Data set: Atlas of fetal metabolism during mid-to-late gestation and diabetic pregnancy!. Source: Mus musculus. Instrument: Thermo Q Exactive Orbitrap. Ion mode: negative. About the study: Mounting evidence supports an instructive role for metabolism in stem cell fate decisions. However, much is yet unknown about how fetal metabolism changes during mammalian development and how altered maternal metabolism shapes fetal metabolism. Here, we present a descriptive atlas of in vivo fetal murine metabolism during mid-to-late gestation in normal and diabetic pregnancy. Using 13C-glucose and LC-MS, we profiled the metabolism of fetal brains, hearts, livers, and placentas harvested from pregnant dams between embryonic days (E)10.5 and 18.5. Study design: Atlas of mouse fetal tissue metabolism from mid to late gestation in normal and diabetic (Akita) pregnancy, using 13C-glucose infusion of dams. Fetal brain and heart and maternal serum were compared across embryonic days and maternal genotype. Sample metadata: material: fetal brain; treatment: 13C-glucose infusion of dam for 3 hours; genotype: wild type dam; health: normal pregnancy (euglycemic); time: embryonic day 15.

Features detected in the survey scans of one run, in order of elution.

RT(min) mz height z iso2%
7.51 322.0881 5.0e4 - -
7.51 299.8987 4.0e4 - -
7.56 382.5492 1.9e5 - -
7.56 145.1061 1.6e5 - -
7.56 146.0577 1.4e5 - -
7.56 365.1343 1.4e5 - -
7.56 145.0412 1.4e5 - -
7.56 145.0544 1.4e5 - -
7.56 238.0195 1.2e5 - -
7.56 150.0772 1.0e5 - -
7.56 666.1133 9.2e4 1 -
7.56 83.0123 8.5e4 - -
7.56 125.0340 7.2e4 - -
7.56 413.1553 4.7e4 - -
7.56 91.2424 4.5e4 - -
7.56 374.0519 4.4e4 - -
7.61 188.1026 1.9e5 - -
7.61 121.0393 1.2e5 - -
7.61 766.1064 1.2e5 1 -
7.61 145.0429 1.0e5 - -
7.61 253.0013 9.4e4 - -
7.61 254.6972 8.0e4 - -
7.61 201.0198 7.6e4 - -
7.61 175.0040 7.6e4 - -
7.61 167.0424 6.6e4 - -
7.61 196.0275 6.4e4 - -
7.61 351.0336 6.3e4 - -
7.61 145.0492 6.2e4 - -
7.61 350.8803 5.8e4 - -
7.61 113.0535 5.5e4 - -
7.61 522.0862 5.0e4 - -
7.61 838.1313 4.9e4 - -
7.61 276.1093 4.8e4 - -
7.61 351.1287 4.7e4 - -
7.61 173.9546 4.3e4 - -
7.61 323.0721 3.5e4 - -
7.66 471.1035 2.1e5 - -
7.66 145.0795 1.3e5 - -
7.66 321.1295 6.9e4 - -
7.66 95.0236 6.4e4 - -
7.66 322.0204 4.4e4 - -
7.66 184.8933 3.9e4 - -
7.66 236.0765 3.8e4 - -
7.66 195.0798 3.1e4 - -
7.66 131.0287 2.7e4 - -
7.66 72.9916 2.3e4 - -
7.71 175.0563 2.0e5 - -
7.71 378.0714 1.8e5 - -
7.71 221.0760 1.0e5 - -
7.71 220.0726 9.5e4 - -
7.71 173.9911 4.7e4 - -
7.71 223.0828 3.6e4 - -
7.76 218.0659 2.3e5 - -
7.76 556.1039 1.6e5 1 -
7.76 401.0560 1.6e5 - -
7.76 264.1083 1.5e5 - -
7.76 444.1710 1.2e5 - -
7.76 219.0692 9.3e4 - -
7.76 393.0474 8.0e4 - -
7.76 453.0721 7.8e4 - -
7.76 411.0737 4.6e4 - -
7.76 91.0386 3.4e4 - -
7.81 306.0573 2.1e5 - -
7.81 339.0840 1.5e5 - -
7.81 481.0991 1.4e5 - -
7.81 339.0624 1.4e5 - -
7.81 353.0718 1.2e5 - -
7.81 263.0085 9.2e4 - -
7.81 462.0908 8.0e4 - -
7.81 355.0779 6.9e4 - -
7.81 306.0993 6.5e4 - -
7.81 129.5394 6.1e4 - -
7.81 341.0903 5.8e4 - -
7.81 306.0039 5.3e4 - -
7.81 130.9994 4.9e4 - -
7.81 578.0866 4.2e4 - -
7.81 384.0488 3.8e4 - -
7.81 265.0194 3.3e4 - -
7.81 293.1753 3.3e4 - -
7.81 195.0206 3.0e4 - -
7.81 161.0555 2.5e4 - -
7.86 613.1585 2.1e5 - -
7.86 614.1562 1.9e5 1 -
7.86 272.0882 1.8e5 - -
7.86 324.0837 1.7e5 - -
7.86 323.0803 1.6e5 - -
7.86 328.0575 1.2e5 - -
7.86 191.0654 1.2e5 - -
7.86 291.0765 1.1e5 - -
7.86 182.8969 1.0e5 - -
7.86 325.0873 8.9e4 - -
7.86 281.0443 8.3e4 - -
7.86 380.0823 7.4e4 - -
7.86 76.5190 7.0e4 - -
7.86 135.5394 6.0e4 - -
7.86 167.0644 5.9e4 - -
7.86 99.0436 5.3e4 - -
7.86 153.5312 5.0e4 - -
7.86 299.0237 4.9e4 - -
7.86 498.1023 4.4e4 - -
7.86 143.0446 4.3e4 - -
7.86 358.0900 4.1e4 - -
7.86 140.0703 4.0e4 - -
7.86 193.0345 3.6e4 - -
7.86 293.0419 3.0e4 - -
7.86 102.0272 2.6e4 - -
7.91 521.1305 2.3e5 1 -
7.91 307.1138 2.1e5 - -
7.91 306.1295 1.3e5 - -
7.91 313.1276 1.1e5 - -
7.91 166.0166 1.1e5 - -
7.91 341.0814 1.0e5 1 -
7.91 182.9359 1.0e5 - -
7.91 148.0438 8.7e4 - -
7.91 182.9880 8.7e4 - -
7.91 192.0689 7.9e4 - -
7.91 306.1395 7.2e4 - -
7.91 214.0131 7.0e4 - -
7.91 213.9647 5.7e4 - -
7.91 144.0652 5.5e4 - -
7.91 797.2219 5.4e4 - -
7.91 214.0370 4.7e4 - -
7.91 168.0232 4.6e4 - -
7.91 294.0751 4.4e4 - -
7.91 272.0635 4.1e4 - -
7.91 295.0930 3.8e4 - -
7.91 314.1111 3.6e4 - -
7.91 173.0440 3.0e4 - -
7.91 225.0983 2.4e4 - -
7.96 148.0315 2.1e5 - -
7.96 146.0382 2.0e5 - -
7.96 105.0646 1.8e5 - -
7.96 147.0417 1.8e5 - -
7.96 306.2218 1.2e5 - -
7.96 320.0614 1.1e5 - -
7.96 271.0598 1.0e5 - -
7.96 147.0943 8.1e4 - -
7.96 152.0007 7.3e4 - -
7.96 328.1271 6.5e4 - -
7.96 204.0503 6.1e4 - -
7.96 361.1006 6.1e4 - -
7.96 454.1254 6.0e4 - -
7.96 96.9642 6.0e4 - -
7.96 322.0680 5.4e4 - -
7.96 278.0331 5.4e4 - -
7.96 273.0667 3.9e4 - -
7.96 238.1077 3.4e4 - -
8.00 134.0351 2.2e5 - -
8.00 168.0268 1.2e5 - -
8.00 98.9724 1.2e5 - -
8.00 226.0475 9.6e4 - -
8.00 295.1046 6.9e4 - -
8.00 96.9708 6.8e4 - -
8.00 170.0330 6.6e4 - -
8.00 149.0344 6.3e4 - -
8.00 637.1912 5.8e4 - -
8.00 214.0805 5.7e4 - -
8.00 469.1244 5.6e4 - -
8.00 244.0070 5.3e4 - -
8.00 96.9560 5.0e4 - -
8.00 293.0985 4.4e4 - -
8.00 349.1191 3.9e4 - -
8.00 149.1028 3.4e4 - -
8.00 456.1322 3.2e4 - -
8.00 72.0077 2.6e4 - -
8.06 332.1211 2.3e5 - -
8.06 146.0927 2.1e5 - -
8.06 95.9603 2.0e5 - -
8.06 146.0899 1.9e5 - -
8.06 146.0655 1.8e5 - -
8.06 228.0632 1.7e5 - -
8.06 174.0240 1.6e5 - -
8.06 148.0035 1.4e5 - -
8.06 174.0735 1.1e5 - -
8.06 333.1242 1.1e5 - -
8.06 148.1003 1.1e5 - -
8.06 154.0258 1.0e5 - -
8.06 148.0975 1.0e5 - -
8.06 548.1889 8.1e4 - -
8.06 149.0484 8.0e4 - -
8.06 294.0505 7.8e4 - -
8.06 247.0926 7.3e4 - -
8.06 661.2369 7.2e4 1 -
8.06 245.0556 6.9e4 - -
8.06 180.9509 5.9e4 - -
8.06 337.1274 5.6e4 - -
8.06 169.0299 5.3e4 - -
8.06 149.0063 5.2e4 - -
8.06 242.0788 5.1e4 - -
8.06 294.1014 4.7e4 - -
8.06 250.0925 4.3e4 - -
8.06 423.0289 4.1e4 - -
8.06 477.1667 3.1e4 - -
8.11 146.0515 1.6e5 - -
8.11 174.0518 1.3e5 - -
8.11 343.0898 1.2e5 - -
8.11 244.1568 9.5e4 - -
8.11 397.1284 8.6e4 - -
8.11 181.9924 4.8e4 - -
8.11 299.0545 4.5e4 - -
